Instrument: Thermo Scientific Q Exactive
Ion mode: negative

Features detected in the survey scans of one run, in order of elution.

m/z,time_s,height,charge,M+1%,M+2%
261.978,924,2.4e5,-,-,-
76.970,924,2.2e5,-,-,-
400.071,924,1.5e5,-,-,-
340.050,924,1.1e5,-,-,-
197.048,924,5.4e5,-,-,-
227.086,924,2.5e5,-,-,-
215.015,924,2.4e5,-,-,-
304.939,924,2.2e5,-,-,-
227.005,924,2.0e5,-,-,-
598.953,924,1.6e5,-,-,-
294.179,924,1.3e5,-,-,-
99.037,924,1.1e5,-,-,-
120.016,925,8.5e5,-,-,-
236.065,925,8.2e5,-,-,-
283.028,925,1.7e5,-,-,-
186.038,925,1.5e5,-,-,-
197.093,925,1.2e5,-,-,-
181.087,925,1.2e5,-,-,-
368.976,925,4.8e5,1,16,-
101.006,925,2.3e5,-,-,-
544.939,925,1.7e5,-,-,-
180.976,925,1.5e5,-,-,-
506.900,925,1.1e5,-,-,-
203.032,925,1.1e5,-,-,-
180.037,925,6.9e5,-,-,-
352.212,925,2.1e5,-,-,-
239.039,925,1.8e5,-,-,-
224.999,925,1.3e5,-,-,-
281.051,925,1.2e5,-,-,-
284.962,925,1.1e5,-,-,-
390.294,925,1.1e5,-,-,-
73.029,926,5.0e5,-,-,-
118.041,926,2.3e5,-,-,-
93.045,926,1.9e5,-,-,-
247.984,926,1.8e5,-,-,-
402.916,926,1.6e5,-,-,-
235.181,926,1.6e5,-,-,-
185.076,926,1.4e5,-,-,-
121.021,926,1.2e5,-,-,-
140.798,926,1.1e5,-,-,-
168.066,926,1.0e5,-,-,-
118.975,926,2.4e5,-,-,-
104.035,926,2.3e5,-,-,-
179.976,926,2.2e5,-,-,-
117.001,926,2.0e5,-,-,-
222.030,926,1.8e5,-,-,-
424.898,926,1.3e5,-,-,-
352.945,926,1.2e5,-,-,-
165.049,926,1.1e5,-,-,-
131.044,926,1.0e5,-,-,-
286.973,926,3.8e5,-,-,-
527.969,926,2.7e5,-,-,-
149.055,926,2.6e5,-,-,-
260.892,927,1.3e5,-,-,-
196.994,927,7.5e5,-,-,-
166.983,927,3.7e5,-,-,-
549.951,927,1.5e5,-,-,-
380.934,927,3.3e5,-,-,-
233.086,927,3.1e5,-,-,-
365.031,927,1.0e5,-,-,-
320.913,927,2.0e5,-,-,-
140.978,927,1.1e5,-,-,-
96.939,928,2.0e5,-,-,-
223.127,928,4.4e5,-,-,-
147.067,928,3.8e5,-,-,-
85.999,928,2.8e5,-,-,-
142.074,928,2.4e5,-,-,-
258.986,928,2.0e5,-,-,-
434.947,929,1.1e5,-,-,-
105.038,929,7.4e5,-,-,-
96.938,929,2.4e5,-,-,-
82.003,929,2.4e5,-,-,-
222.911,930,3.6e5,-,-,-
298.931,930,4.9e5,-,-,-
111.020,930,2.0e5,-,-,-
100.009,930,1.6e5,-,-,-
140.967,930,1.6e5,-,-,-
342.895,930,1.5e5,-,-,-
282.111,930,1.3e5,-,-,-
276.949,930,1.3e5,-,-,-
105.989,931,3.9e5,-,-,-
98.974,931,1.6e5,-,-,-
224.165,932,5.3e5,-,-,-
352.945,932,1.1e5,-,-,-
97.000,932,2.6e5,-,-,-
162.940,932,1.5e5,-,-,-
73.029,932,4.7e5,-,-,-
222.914,933,2.5e5,-,-,-
141.966,933,1.7e5,-,-,-
171.139,933,2.5e5,-,-,-
223.123,933,1.9e5,-,-,-
83.025,933,5.9e5,-,-,-
204.970,933,3.8e5,-,-,-
98.974,933,1.9e5,-,-,-
176.983,934,4.7e5,-,-,-
105.989,934,5.2e5,-,-,-
199.170,934,1.3e5,-,-,-
74.024,934,1.3e5,-,-,-
92.034,934,1.1e5,-,-,-
87.045,934,1.9e5,-,-,-
278.000,934,1.7e5,-,-,-
115.076,935,2.5e5,-,-,-
239.039,935,1.9e5,-,-,-
101.981,935,2.7e5,-,-,-
236.952,936,5.8e5,-,-,-
255.232,936,3.3e5,-,-,-
305.068,936,2.7e5,-,-,-
119.976,936,1.7e5,-,-,-
235.953,936,1.6e5,-,-,-
118.051,936,2.2e5,-,-,-
151.039,936,1.2e5,-,-,-
240.947,936,1.1e5,-,-,-
228.118,936,1.1e5,-,-,-
200.023,937,1.3e5,-,-,-
105.989,937,5.6e5,-,-,-
95.980,937,1.5e5,1,12,-
172.957,937,7.7e5,-,-,-
138.020,937,4.5e5,1,12,-
117.928,937,4.3e5,-,-,-
76.970,937,2.7e5,-,-,-
157.994,937,2.0e5,-,-,-
73.029,937,4.7e5,-,-,-
129.092,937,1.5e5,-,-,-
83.025,938,6.4e5,-,-,-
154.947,938,4.0e5,-,-,-
85.999,938,4.0e5,-,-,-
98.024,938,3.2e5,-,-,-
156.997,938,2.2e5,-,-,-
232.979,938,1.8e5,-,-,-
115.920,938,1.1e5,-,-,-
194.905,938,7.1e5,-,-,-
142.075,938,1.2e5,-,-,-
195.905,938,1.2e5,-,-,-
158.939,939,6.8e5,-,-,-
96.976,939,3.0e5,-,-,-
96.938,939,2.9e5,-,-,-
114.934,939,1.8e5,-,-,-
118.926,939,1.2e5,-,-,-
105.989,939,6.8e5,-,-,-
116.071,939,6.4e5,1,9,-
117.928,939,4.2e5,1,9,-
99.926,939,2.3e5,-,-,-
283.264,939,1.6e5,-,-,-
115.040,940,4.1e5,1,5,-
83.025,940,6.3e5,-,-,-
356.103,940,1.5e5,-,-,-
73.029,941,4.8e5,-,-,-
85.999,941,4.2e5,-,-,-
105.989,941,6.9e5,-,-,-
138.020,942,4.5e5,-,-,-
96.939,942,3.0e5,-,-,-
78.936,942,1.1e5,-,-,-
118.926,942,1.0e5,-,-,-
131.035,942,1.4e5,-,-,-
83.025,942,5.9e5,-,-,-
135.045,943,2.1e5,-,-,-
116.071,943,6.2e5,-,-,-
89.024,943,3.8e5,-,-,-
294.179,943,1.4e5,-,-,-
223.127,943,1.2e5,-,-,-
97.000,944,3.1e5,-,-,-
76.970,944,2.2e5,-,-,-
96.938,945,2.3e5,-,-,-
96.939,946,3.0e5,-,-,-
186.103,946,1.3e5,-,-,-
138.020,946,4.9e5,-,-,-
117.019,947,1.4e5,-,-,-
96.938,948,2.9e5,-,-,-
89.024,948,3.9e5,-,-,-
105.989,949,7.5e5,-,-,-
134.895,949,1.5e5,-,-,-
85.999,949,4.1e5,-,-,-
96.939,949,3.1e5,-,-,-
101.024,950,2.2e5,-,-,-
106.041,950,1.2e5,-,-,-
97.000,951,3.2e5,-,-,-
251.097,951,1.3e5,-,-,-
78.981,954,1.1e5,-,-,-
293.175,954,7.0e5,-,-,-
264.100,954,1.4e5,-,-,-
155.065,954,1.6e5,-,-,-
96.939,956,3.0e5,-,-,-
89.024,957,4.1e5,-,-,-
96.999,958,3.0e5,-,-,-
96.939,960,3.0e5,-,-,-
306.076,961,4.7e5,-,-,-
97.000,963,3.2e5,-,-,-
78.981,963,1.1e5,-,-,-
612.147,964,1.1e5,-,-,-
76.970,964,1.7e5,-,-,-
611.144,965,4.4e5,-,-,-
426.022,965,2.5e5,-,-,-
85.999,965,2.0e5,-,-,-
78.936,965,1.2e5,-,-,-
96.939,967,3.5e5,-,-,-
78.981,968,1.3e5,-,-,-
111.008,969,2.1e5,-,-,-
140.963,970,8.6e5,-,-,-
96.939,970,3.8e5,-,-,-
78.936,970,1.5e5,-,-,-
141.069,971,7.0e5,-,-,-
96.999,971,3.6e5,-,-,-
505.987,972,8.4e5,-,-,-
217.003,972,1.2e5,-,-,-
78.937,973,1.2e5,-,-,-
482.960,973,1.1e5,-,-,-
141.071,973,7.7e5,-,-,-
97.000,973,4.3e5,-,-,-
78.981,973,1.5e5,-,-,-
236.952,974,1.7e5,-,-,-
506.991,974,1.3e5,-,-,-
442.016,974,1.1e5,-,-,-
141.069,974,6.4e5,-,-,-
96.999,974,3.7e5,-,-,-
78.981,974,1.3e5,-,-,-
278.000,974,1.2e5,-,-,-
140.963,975,7.4e5,-,-,-
96.939,975,4.9e5,-,-,-
101.024,975,2.6e5,-,-,-
78.936,975,1.7e5,-,-,-
134.017,976,1.9e5,1,11,-
521.982,976,1.8e5,1,15,-
242.079,977,5.2e5,-,-,-
168.043,977,3.0e5,-,-,-
202.026,977,1.5e5,-,-,-
115.003,977,2.1e5,-,-,-
141.070,978,6.4e5,1,4,-
97.000,978,4.8e5,-,-,-
191.104,978,1.2e5,-,-,-
140.962,979,4.8e5,-,-,-
96.939,979,5.1e5,-,-,-
94.972,980,1.2e5,-,-,-
96.939,981,5.1e5,-,-,-
198.917,981,2.7e5,-,-,-
190.935,981,1.7e5,-,-,-
92.975,982,2.1e5,-,-,-
141.069,982,5.7e5,1,5,-
140.965,982,2.1e5,-,-,-
78.981,982,1.7e5,-,-,-
98.974,982,2.9e5,-,-,-
166.014,983,1.4e5,-,-,-
191.102,984,1.7e5,-,-,-
195.050,984,2.4e5,-,-,-
96.939,985,5.3e5,-,-,-
85.029,985,1.2e5,-,-,-
78.936,985,1.8e5,-,-,-
140.964,986,5.1e5,-,-,-
141.071,986,5.1e5,1,4,-
97.000,986,5.0e5,-,-,-
191.104,986,2.5e5,-,-,-
78.981,986,1.7e5,-,-,-
72.993,986,1.0e5,-,-,-
190.933,987,2.2e5,-,-,-
456.845,987,1.2e5,-,-,-
141.069,987,3.8e5,-,-,-
78.981,987,1.3e5,-,-,-
96.939,988,5.0e5,-,-,-
78.936,988,1.7e5,-,-,-
176.936,988,7.2e5,-,-,-
140.963,988,5.0e5,-,-,-
96.939,989,4.7e5,-,-,-
191.106,989,2.2e5,-,-,-
78.982,989,1.4e5,-,-,-
147.030,989,1.5e5,-,-,-
96.939,990,4.8e5,-,-,-
101.024,990,2.4e5,-,-,-
190.934,990,2.7e5,-,-,-
292.923,990,1.5e5,-,-,-
314.905,990,3.0e5,-,-,-
129.019,990,1.8e5,-,-,-
193.023,991,3.1e5,-,-,-
336.887,992,2.5e5,-,-,-
412.882,992,1.2e5,-,-,-
97.000,992,4.9e5,-,-,-
141.070,992,4.7e5,-,-,-
78.981,992,1.7e5,-,-,-
173.009,993,2.4e5,-,-,-
85.029,993,1.5e5,-,-,-
101.024,995,2.4e5,-,-,-
78.936,995,1.6e5,-,-,-
96.939,995,4.6e5,-,-,-
140.963,995,4.4e5,-,-,-
190.935,995,2.8e5,1,7,-
87.009,995,2.4e5,-,-,-
141.069,996,4.1e5,-,-,-
159.965,996,1.3e5,-,-,-
196.894,996,1.0e5,-,-,-
434.863,996,1.3e5,-,-,-
191.103,997,2.6e5,-,-,-
97.000,997,4.3e5,-,-,-
96.939,1000,4.2e5,-,-,-
141.071,1000,3.5e5,-,-,-
131.034,1001,1.2e5,-,-,-
134.017,1002,1.6e5,-,-,-
78.937,1002,1.4e5,-,-,-
101.024,1002,2.6e5,-,-,-
97.000,1004,3.8e5,-,-,-
141.070,1004,3.7e5,-,-,-
134.894,1004,2.6e5,-,-,-
191.104,1004,2.0e5,-,-,-
78.981,1004,1.2e5,-,-,-
190.934,1005,2.0e5,-,-,-
213.085,1005,3.5e5,1,9,-
132.086,1005,3.8e5,-,-,-
87.009,1005,2.2e5,-,-,-
85.999,1006,3.1e5,-,-,-
251.041,1006,1.6e5,-,-,-
101.024,1007,2.5e5,-,-,-
76.970,1008,1.7e5,-,-,-
140.963,1009,3.4e5,-,-,-
96.939,1009,3.4e5,-,-,-
190.936,1009,1.7e5,1,7,-
141.069,1010,3.2e5,-,-,-
96.999,1010,3.1e5,-,-,-
78.981,1010,1.0e5,-,-,-
96.938,1010,2.4e5,-,-,-
191.105,1011,1.5e5,-,-,-
141.069,1012,3.2e5,-,-,-
97.000,1015,3.1e5,-,-,-
191.103,1015,1.5e5,-,-,-
141.071,1016,3.3e5,-,-,-
97.000,1018,2.8e5,-,-,-
191.105,1019,1.3e5,-,-,-
190.934,1019,1.5e5,-,-,-
131.035,1021,1.4e5,-,-,-
141.069,1022,2.4e5,-,-,-
96.939,1025,2.6e5,-,-,-
131.034,1025,1.1e5,-,-,-
141.069,1027,2.5e5,-,-,-
129.055,1027,2.1e5,-,-,-
140.963,1027,3.0e5,-,-,-
190.934,1027,1.4e5,-,-,-
191.103,1029,1.3e5,-,-,-
138.019,1029,7.3e5,-,-,-
96.999,1031,2.4e5,-,-,-
141.070,1031,2.8e5,1,5,-
140.964,1032,2.5e5,-,-,-
154.947,1032,1.7e5,-,-,-
141.069,1035,2.6e5,-,-,-
101.024,1036,2.3e5,-,-,-
196.994,1038,1.9e5,-,-,-
97.000,1039,2.2e5,-,-,-
145.153,1040,2.7e5,-,-,-
227.101,1041,7.3e5,-,-,-
265.057,1042,3.4e5,1,8,-
320.047,1042,1.5e5,-,-,-
385.015,1042,1.1e5,-,-,-
243.075,1043,2.1e5,1,10,-
241.086,1043,2.1e5,1,8,-
140.964,1043,2.0e5,-,-,-
146.095,1043,1.7e5,-,-,-
278.000,1043,4.3e5,-,-,-
131.090,1045,1.2e5,-,-,-
172.957,1046,4.2e5,-,-,-
141.070,1046,2.4e5,-,-,-
154.947,1046,1.9e5,-,-,-
145.154,1047,2.7e5,-,-,-
145.043,1048,2.5e5,-,-,-
140.964,1048,2.3e5,-,-,-
96.939,1048,2.1e5,-,-,-
247.989,1051,1.4e5,-,-,-
141.070,1052,2.2e5,-,-,-
97.000,1052,2.1e5,-,-,-
156.998,1053,2.4e5,-,-,-
145.040,1054,1.8e5,-,-,-
96.999,1055,1.6e5,-,-,-
76.970,1055,2.2e5,-,-,-
96.938,1055,2.1e5,-,-,-
97.000,1057,2.3e5,-,-,-
101.024,1057,2.2e5,-,-,-
145.154,1058,1.6e5,-,-,-
140.964,1058,1.8e5,-,-,-
97.000,1059,2.2e5,-,-,-
141.070,1059,2.1e5,-,-,-
156.001,1059,3.2e5,-,-,-
191.103,1059,1.3e5,-,-,-
96.938,1060,1.7e5,-,-,-
96.939,1062,1.8e5,-,-,-
140.964,1062,1.7e5,-,-,-
145.043,1062,1.2e5,-,-,-
145.154,1063,1.3e5,-,-,-
101.024,1063,2.2e5,-,-,-
141.069,1063,1.5e5,-,-,-
96.939,1064,2.1e5,-,-,-
140.963,1064,2.0e5,-,-,-
313.930,1064,1.6e5,-,-,-
96.999,1064,1.6e5,-,-,-
145.042,1064,1.3e5,-,-,-
191.101,1064,1.2e5,-,-,-
235.953,1064,6.4e5,-,-,-
190.936,1064,1.6e5,-,-,-
119.035,1066,1.2e5,-,-,-
97.000,1066,2.2e5,-,-,-
141.070,1066,2.0e5,-,-,-
191.104,1066,1.8e5,1,6,-
96.939,1068,2.2e5,-,-,-
145.041,1068,1.1e5,-,-,-
140.963,1068,2.0e5,-,-,-
140.964,1070,1.8e5,-,-,-
190.933,1071,1.9e5,-,-,-
